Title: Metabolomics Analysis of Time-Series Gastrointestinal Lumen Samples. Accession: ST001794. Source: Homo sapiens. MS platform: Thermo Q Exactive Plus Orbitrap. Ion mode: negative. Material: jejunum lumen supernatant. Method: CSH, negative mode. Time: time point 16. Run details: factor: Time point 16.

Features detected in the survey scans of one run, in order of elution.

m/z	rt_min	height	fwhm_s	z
659.3604	1.85	1.5e5	3	-
223.0188	1.85	1.3e5	7	-
220.0186	1.85	1.0e5	2	-
238.8691	1.85	1.0e5	4	-
414.8858	1.85	9.6e4	5	-
363.2294	1.86	3.2e5	3	-
214.0643	1.86	1.4e5	6	-
373.2579	1.86	1.2e5	3	-
393.2936	1.86	1.1e5	4	-
246.9800	1.86	1.0e5	5	-
175.9516	1.86	9.9e4	4	-
517.3360	1.87	5.0e5	3	1
288.9076	1.87	2.6e5	4	-
563.3413	1.87	2.3e5	3	-
233.9228	1.87	1.9e5	5	-
580.3319	1.87	1.5e5	2	-
116.9707	1.87	1.3e5	6	-
209.9331	1.88	1.5e5	3	-
312.8967	1.88	1.2e5	2	-
370.8671	1.88	1.0e5	4	-
323.2190	1.88	9.0e4	2	-
352.9276	1.88	8.6e4	3	-
353.0864	1.88	2.2e5	7	-
310.9008	1.89	2.3e5	4	-
299.0049	1.89	1.5e5	4	-
234.9196	1.90	3.2e5	6	-
212.0997	1.90	1.3e5	4	-
461.2889	1.90	7.8e5	3	1
437.2443	1.90	5.6e5	3	-
370.2426	1.90	1.7e5	2	-
423.2177	1.90	1.6e5	5	-
332.2690	1.90	1.1e5	4	-
343.2443	1.91	3.0e5	4	-
339.1874	1.91	2.4e5	3	-
156.9957	1.91	2.2e5	4	-
450.3571	1.92	5.1e5	3	-
437.2202	1.92	4.1e5	3	-
337.1902	1.92	7.1e5	5	-
325.2370	1.92	4.6e5	3	-
663.4559	1.92	4.0e5	3	-
212.0542	1.92	4.0e5	3	-
363.2139	1.92	2.7e5	5	-
317.2047	1.92	1.5e5	2	-
315.2082	1.93	5.1e5	3	-
464.2817	1.93	4.7e5	3	-
463.3262	1.93	1.7e5	5	-
141.0182	1.93	1.4e5	5	-
366.2632	1.93	1.2e5	2	-
443.2371	1.94	6.6e5	4	-
345.2400	1.94	3.9e5	2	-
297.1512	1.94	1.2e5	5	-
212.1265	1.95	7.4e5	3	-
519.2229	1.95	1.2e5	5	-
137.0258	1.96	4.3e5	6	-
226.0893	1.97	1.5e5	2	-
114.9346	1.97	1.5e5	5	-
220.0188	1.97	1.5e5	3	-
215.0085	1.97	1.4e5	10	-
227.2005	1.98	9.8e4	6	-
287.9102	1.98	9.2e4	2	-
212.0582	1.99	6.3e5	33	1
437.2443	1.99	2.3e5	3	-
353.0865	1.99	2.3e5	7	-
194.9045	1.99	1.1e5	7	-
201.0240	1.99	9.6e4	5	-
212.1273	2.00	9.3e5	2	-
461.2892	2.00	2.9e5	3	1
269.2479	2.00	9.0e4	4	-
135.0343	2.00	1.8e5	5	-
553.3127	2.01	4.7e5	3	1
411.2501	2.01	2.8e5	3	-
503.2119	2.01	1.0e5	2	-
582.3754	2.01	1.0e5	4	-
577.3572	2.02	5.9e5	3	1
437.2891	2.02	4.6e5	3	1
327.2889	2.02	1.9e5	5	-
299.0049	2.02	1.7e5	11	-
425.2347	2.02	1.6e5	3	-
268.9000	2.02	9.0e4	6	-
137.0258	2.02	3.7e5	10	-
413.2445	2.02	2.8e5	3	1
212.9263	2.02	2.5e5	11	-
393.2940	2.02	9.3e4	4	-
434.8595	2.03	8.9e4	14	-
288.9075	2.04	3.0e5	7	-
200.9484	2.04	1.0e5	3	-
141.0179	2.04	8.9e4	3	-
239.0582	2.04	8.6e4	4	-
116.0237	2.05	9.8e4	5	-
211.2259	2.06	1.9e5	12	-
209.9330	2.06	1.4e5	7	-
212.1023	2.06	1.3e5	3	-
123.9004	2.06	1.2e5	7	-
276.9416	2.06	1.1e5	9	-
199.1691	2.06	1.0e5	6	-
202.9859	2.07	1.7e5	14	-
144.9729	2.07	1.3e5	7	-
418.9111	2.07	1.2e5	3	-
388.3054	2.08	1.0e5	2	-
212.1269	2.08	8.5e5	3	1
314.9264	2.08	3.2e5	22	-
393.2837	2.08	1.4e5	4	-
223.0188	2.08	1.4e5	11	-
396.2741	2.08	1.4e5	2	-
364.2610	2.08	1.1e5	2	-
409.2427	2.08	9.8e4	2	-
363.2193	2.10	1.7e5	3	-
301.2160	2.10	5.7e5	6	1
349.2346	2.10	2.4e5	4	-
246.9799	2.10	1.3e5	5	-
336.9626	2.10	1.1e5	5	-
413.2456	2.11	2.1e5	3	-
437.2890	2.12	4.7e5	3	1
463.2868	2.12	1.9e5	4	-
118.0281	2.12	1.3e5	2	-
141.9809	2.13	8.9e4	12	-
240.8692	2.14	1.1e5	10	-
174.9605	2.14	9.6e4	11	-
116.9708	2.14	1.9e5	4	-
647.3778	2.14	1.5e5	2	-
286.9107	2.15	6.1e5	6	-
288.9076	2.15	3.0e5	7	-
136.9351	2.15	9.0e4	11	-
137.0258	2.16	4.1e5	2	-
215.0032	2.16	3.8e5	22	-
212.0990	2.16	1.9e5	11	-
415.3053	2.16	1.4e5	2	-
213.1330	2.16	1.3e5	12	-
212.0515	2.16	2.0e5	5	-
292.9446	2.16	1.8e5	15	-
232.9780	2.17	4.2e5	23	-
163.1112	2.17	1.8e5	23	-
218.0051	2.17	1.5e5	7	-
409.2433	2.17	1.0e5	5	-
201.9481	2.17	9.2e4	5	-
142.9772	2.18	3.0e5	11	-
469.2641	2.18	2.0e5	5	-
327.2891	2.18	1.9e5	4	-
508.3386	2.18	1.5e5	4	-
197.0472	2.18	1.1e5	5	-
433.3323	2.18	9.7e4	5	-
369.2391	2.19	5.4e5	22	-
568.3596	2.19	5.4e5	3	1
184.0419	2.19	3.7e5	26	-
664.3784	2.19	2.8e5	3	1
558.3306	2.19	1.8e5	2	-
505.3729	2.19	1.6e5	3	-
298.1288	2.19	9.9e4	3	-
166.0313	2.19	2.6e5	8	-
262.0199	2.19	1.8e5	6	-
332.2692	2.19	1.8e5	5	-
419.2552	2.19	1.4e5	4	-
201.0240	2.19	1.1e5	13	-
399.2734	2.20	4.4e5	3	-
311.1674	2.20	2.1e5	33	-
156.9958	2.20	1.9e5	6	-
124.9666	2.20	1.6e5	14	-
157.0853	2.20	1.1e5	5	-
135.0343	2.21	2.2e5	5	-
116.9268	2.21	2.1e5	6	-
589.3726	2.21	2.0e5	4	-
370.2425	2.21	1.6e5	4	-
236.9701	2.21	1.3e5	2	-
282.2507	2.22	1.6e5	22	-
220.0188	2.22	1.4e5	12	-
490.2971	2.22	1.1e5	2	-
479.2119	2.22	6.4e5	4	1
139.0054	2.22	3.7e5	12	-
234.9743	2.22	3.4e5	26	-
363.2058	2.22	2.1e5	3	-
637.5209	2.22	1.9e5	3	1
373.2342	2.22	1.8e5	3	-
405.2259	2.22	1.5e5	3	-
341.2239	2.22	1.5e5	2	-
392.3054	2.22	1.4e5	3	-
327.2294	2.22	1.3e5	2	-
382.2761	2.23	6.3e5	4	1
562.3104	2.23	1.5e5	2	-
389.2300	2.23	1.3e5	3	-
213.1354	2.24	1.2e5	6	-
116.9328	2.25	1.0e5	6	-
358.9446	2.25	1.2e5	19	-
175.9516	2.25	1.0e5	9	-
116.9708	2.26	2.0e5	3	-
396.9290	2.26	1.5e5	9	-
434.8598	2.26	8.8e4	3	-
210.9303	2.27	5.6e5	23	-
401.2891	2.27	3.2e5	3	-
445.2198	2.27	1.5e5	3	-
377.2451	2.27	1.2e5	3	-
284.2666	2.27	1.1e5	8	-
496.8886	2.27	9.4e4	5	-
212.1338	2.28	6.6e5	3	-
292.8903	2.28	3.2e5	7	-
126.9996	2.28	3.2e5	24	-
310.9009	2.28	2.9e5	14	-
254.9598	2.28	2.8e5	8	-
414.8858	2.28	1.9e5	4	-
336.9087	2.28	1.4e5	3	-
378.2743	2.28	8.8e4	9	-
